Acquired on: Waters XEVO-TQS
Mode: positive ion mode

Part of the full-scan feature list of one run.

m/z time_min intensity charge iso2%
315.036 9.34 3.6e7 - -
315.228 9.34 3.5e7 - -
315.292 9.34 3.2e7 - -
314.972 9.34 3.1e7 - -
266.435 9.34 2.8e7 - -
315.485 9.34 2.8e7 - -
315.548 9.34 2.5e7 - -
316.701 9.34 2.1e7 - -
317.534 9.36 2.4e7 - -
265.667 9.36 2.2e7 - -
314.716 9.36 2.1e7 - -
241.142 9.36 1.6e7 - -
241.270 9.36 1.5e7 - -
279.306 9.37 1.7e7 - -
148.671 9.37 1.6e7 - -
255.229 9.39 5.7e7 - -
265.987 9.39 3.2e7 - -
265.923 9.39 3.0e7 - -
266.371 9.39 3.0e7 - -
266.563 9.39 1.6e7 - -
255.293 9.41 5.8e7 - -
255.165 9.41 5.7e7 - -
255.357 9.41 5.7e7 - -
254.845 9.41 5.3e7 - -
255.421 9.41 5.2e7 - -
254.909 9.41 5.0e7 - -
254.781 9.41 5.0e7 - -
255.485 9.41 4.2e7 - -
255.549 9.41 3.7e7 - -
266.243 9.41 3.4e7 - -
266.179 9.41 3.2e7 - -
254.653 9.41 3.1e7 - -
266.051 9.41 3.1e7 - -
265.795 9.41 2.9e7 - -
265.859 9.41 2.8e7 - -
265.731 9.41 2.3e7 - -
266.499 9.41 2.3e7 - -
255.614 9.41 2.2e7 - -
121.262 9.41 1.7e7 - -
255.678 9.41 1.7e7 - -
94.940 9.42 2.2e7 - -
393.281 9.42 2.0e7 - -
214.439 9.42 1.9e7 - -
100.384 9.42 1.8e7 - -
257.471 9.44 3.0e7 - -
271.366 9.44 2.4e7 - -
335.142 9.44 2.2e7 - -
335.462 9.44 1.9e7 - -
371.191 9.44 1.9e7 - -
695.156 9.44 1.8e7 - -
120.749 9.44 1.7e7 - -
423.054 9.44 1.6e7 - -
163.080 9.44 1.6e7 - -
255.037 9.46 5.7e7 - -
254.973 9.46 5.1e7 - -
254.717 9.46 4.2e7 - -
266.115 9.46 3.3e7 - -
278.794 9.46 1.6e7 - -
81.235 9.46 1.6e7 - -
163.144 9.46 1.5e7 - -
676.398 9.46 1.5e7 - -
255.101 9.47 5.7e7 - -
256.766 9.47 3.4e7 - -
266.307 9.47 3.0e7 - -
120.877 9.47 1.8e7 - -
121.070 9.47 1.8e7 - -
69.002 9.47 1.8e7 - -
69.130 9.47 1.8e7 - -
334.886 9.47 1.7e7 - -
80.658 9.47 1.7e7 - -
371.127 9.47 1.5e7 - -
257.086 9.49 4.1e7 - -
271.046 9.49 2.6e7 - -
95.004 9.49 2.1e7 - -
393.089 9.49 2.0e7 - -
95.132 9.49 2.0e7 - -
203.168 9.49 1.9e7 - -
95.068 9.49 1.9e7 - -
163.721 9.49 1.9e7 - -
97.118 9.49 1.9e7 - -
203.104 9.49 1.8e7 - -
96.861 9.49 1.7e7 - -
335.270 9.51 2.0e7 - -
81.107 9.51 2.0e7 - -
334.950 9.51 1.9e7 - -
80.850 9.51 1.8e7 - -
81.171 9.51 1.8e7 - -
99.615 9.51 1.5e7 - -
229.743 9.52 3.6e7 - -
335.398 9.52 1.9e7 - -
80.722 9.52 1.8e7 - -
80.786 9.52 1.8e7 - -
393.409 9.52 1.8e7 - -
97.182 9.52 1.7e7 - -
95.260 9.52 1.6e7 - -
240.885 9.52 1.6e7 - -
144.701 9.52 1.5e7 - -
319.518 9.54 1.9e7 - -
317.598 9.54 1.6e7 - -
88.920 9.54 1.6e7 - -
230.576 9.54 1.5e7 - -
395.394 9.56 2.2e7 - -
257.535 9.56 2.1e7 - -
392.897 9.56 2.0e7 - -
120.941 9.56 1.9e7 - -
371.383 9.56 1.6e7 - -
68.810 9.56 1.5e7 - -
213.862 9.56 1.5e7 - -
525.368 9.57 3.6e7 - -
525.048 9.57 3.5e7 - -
525.176 9.57 3.5e7 - -
525.496 9.57 3.3e7 - -
257.406 9.57 3.2e7 - -
525.560 9.57 2.8e7 - -
525.624 9.57 2.4e7 - -
524.792 9.57 2.3e7 - -
520.694 9.57 2.2e7 - -
525.688 9.57 2.0e7 - -
394.882 9.57 2.0e7 - -
335.078 9.57 1.8e7 - -
309.209 9.57 1.7e7 - -
309.017 9.57 1.7e7 - -
96.797 9.57 1.7e7 - -
68.682 9.57 1.5e7 - -
525.240 9.59 3.7e7 - -
525.304 9.59 3.6e7 - -
524.920 9.59 3.5e7 - -
520.374 9.59 3.4e7 - -
525.112 9.59 3.4e7 - -
520.438 9.59 3.4e7 - -
520.502 9.59 3.3e7 - -
524.856 9.59 2.8e7 - -
277.385 9.59 2.4e7 - -
503.087 9.59 2.4e7 - -
276.937 9.59 2.1e7 - -
520.758 9.59 2.1e7 - -
276.745 9.59 2.0e7 - -
81.042 9.59 1.8e7 - -
97.246 9.59 1.8e7 - -
278.922 9.59 1.8e7 - -
94.812 9.59 1.8e7 - -
423.182 9.59 1.6e7 - -
520.246 9.61 3.8e7 - -
519.926 9.61 2.9e7 - -
489.194 9.61 2.9e7 - -
503.215 9.61 2.6e7 - -
503.343 9.61 2.6e7 - -
285.069 9.61 2.3e7 - -
503.471 9.61 2.1e7 - -
285.389 9.61 2.1e7 - -
284.749 9.61 2.1e7 - -
335.206 9.61 2.0e7 - -
503.535 9.61 2.0e7 - -
80.978 9.61 2.0e7 - -
284.941 9.61 2.0e7 - -
285.453 9.61 1.9e7 - -
95.196 9.61 1.9e7 - -
80.914 9.61 1.8e7 - -
524.728 9.61 1.8e7 - -
680.688 9.61 1.8e7 - -
630.494 9.61 1.7e7 - -
240.950 9.61 1.6e7 - -
520.182 9.62 3.9e7 - -
230.384 9.62 3.6e7 - -
520.566 9.62 3.1e7 - -
285.197 9.62 2.7e7 - -
503.279 9.62 2.6e7 - -
277.129 9.62 2.6e7 - -
520.630 9.62 2.5e7 - -
503.407 9.62 2.4e7 - -
503.023 9.62 2.4e7 - -
285.325 9.62 2.3e7 - -
285.261 9.62 2.2e7 - -
285.005 9.62 2.1e7 - -
335.014 9.62 2.1e7 - -
519.798 9.62 2.1e7 - -
394.946 9.62 2.0e7 - -
502.959 9.62 2.0e7 - -
502.895 9.62 1.9e7 - -
132.725 9.62 1.9e7 - -
284.877 9.62 1.9e7 - -
393.025 9.62 1.8e7 - -
395.458 9.62 1.8e7 - -
676.270 9.62 1.8e7 - -
371.127 9.62 1.6e7 - -
392.833 9.62 1.6e7 - -
229.679 9.64 4.4e7 - -
520.310 9.64 3.6e7 - -
520.118 9.64 3.6e7 - -
525.432 9.64 3.4e7 - -
524.984 9.64 3.4e7 - -
519.990 9.64 3.0e7 - -
503.151 9.64 2.4e7 - -
395.202 9.64 2.3e7 - -
490.282 9.64 2.1e7 - -
133.173 9.64 2.1e7 - -
132.789 9.64 2.0e7 - -
502.831 9.64 2.0e7 - -
132.661 9.64 1.9e7 - -
241.014 9.64 1.7e7 - -
